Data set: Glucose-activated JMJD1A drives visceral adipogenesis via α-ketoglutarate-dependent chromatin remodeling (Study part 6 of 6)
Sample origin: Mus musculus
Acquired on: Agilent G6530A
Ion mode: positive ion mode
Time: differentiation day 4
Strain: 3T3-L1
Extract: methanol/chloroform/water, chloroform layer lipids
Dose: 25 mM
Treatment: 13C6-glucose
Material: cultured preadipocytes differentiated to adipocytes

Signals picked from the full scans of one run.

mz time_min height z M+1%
388.263 16.70 2.8e2 1 43
311.311 16.71 4.5e2 - -
226.198 16.71 4.0e2 - -
822.754 16.71 2.9e2 - -
881.756 16.72 3.2e2 - -
269.214 16.73 4.5e2 - -
441.423 16.73 2.3e2 - -
101.065 16.74 2.8e2 - -
437.344 16.74 2.2e2 - -
932.829 16.74 2.2e2 - -
426.370 16.75 3.2e2 - -
219.175 16.76 3.4e2 - -
472.432 16.76 3.0e2 - -
122.097 16.77 4.5e2 - -
145.098 16.77 2.8e2 - -
110.060 16.77 2.2e2 - -
905.827 16.79 4.5e2 - -
155.108 16.79 3.2e2 - -
388.266 16.79 2.9e2 - -
121.101 16.79 2.6e2 - -
157.095 16.79 2.3e2 - -
188.128 16.80 5.0e2 - -
269.217 16.80 4.0e2 - -
367.374 16.80 2.6e2 - -
300.289 16.80 2.4e2 - -
300.254 16.80 2.3e2 - -
205.144 16.81 3.3e2 - -
183.090 16.81 2.7e2 - -
128.107 16.81 2.5e2 - -
141.093 16.81 2.3e2 - -
202.141 16.82 3.5e2 - -
127.113 16.82 3.1e2 - -
506.469 16.82 2.7e2 1 39
422.228 16.82 2.4e2 - -
141.114 16.82 2.4e2 - -
347.244 16.83 2.4e2 - -
415.305 16.84 3.0e2 - -
437.344 16.84 2.9e2 - -
203.126 16.84 2.4e2 - -
854.060 16.85 2.7e2 - -
226.195 16.85 2.6e2 - -
924.011 16.85 2.4e2 - -
130.086 16.85 2.3e2 - -
249.199 16.85 2.2e2 - -
524.575 16.86 6.9e2 1 41
150.028 16.86 3.8e2 - -
127.082 16.86 3.7e2 - -
283.264 16.86 2.8e2 - -
101.068 16.86 2.6e2 - -
127.110 16.87 3.1e2 - -
509.492 16.89 5.6e2 - -
926.814 16.90 6.2e2 1 55
393.290 16.90 5.4e2 - -
143.115 16.90 2.7e2 - -
782.756 16.90 2.3e2 1 66
124.096 16.91 2.4e2 - -
253.211 16.92 3.4e2 - -
155.107 16.92 3.1e2 - -
239.149 16.92 2.3e2 - -
280.164 16.93 4.8e2 - -
199.167 16.94 3.9e2 - -
388.270 16.94 3.3e2 - -
202.145 16.94 3.0e2 - -
510.495 16.94 2.6e2 - -
171.101 16.94 2.3e2 - -
141.110 16.95 2.4e2 - -
127.113 16.96 2.8e2 - -
952.830 16.98 2.5e2 1 74
300.253 16.98 2.3e2 - -
281.213 16.98 2.2e2 - -
866.804 17.00 6.2e2 - -
172.146 17.01 6.4e2 - -
125.070 17.01 2.9e2 - -
791.743 17.01 2.2e2 1 47
205.145 17.02 2.9e2 - -
183.090 17.02 2.3e2 - -
401.290 17.03 5.9e2 - -
329.159 17.03 4.8e2 - -
282.281 17.03 2.7e2 - -
203.125 17.03 2.6e2 - -
144.105 17.03 2.2e2 - -
810.770 17.04 2.8e2 - -
883.794 17.04 2.7e2 1 42
297.248 17.04 2.5e2 - -
185.153 17.04 2.2e2 - -
272.259 17.04 2.2e2 - -
297.243 17.05 3.2e2 - -
115.077 17.05 3.1e2 - -
139.119 17.05 2.8e2 - -
113.059 17.05 2.6e2 - -
107.070 17.06 2.6e2 - -
890.815 17.07 8.0e2 - -
116.106 17.07 6.7e2 - -
882.785 17.07 4.8e2 - -
168.123 17.07 2.5e2 - -
422.230 17.07 2.3e2 - -
149.061 17.07 2.2e2 - -
891.816 17.08 7.6e2 1 34
563.537 17.08 5.7e2 - -
561.519 17.08 2.8e2 - -
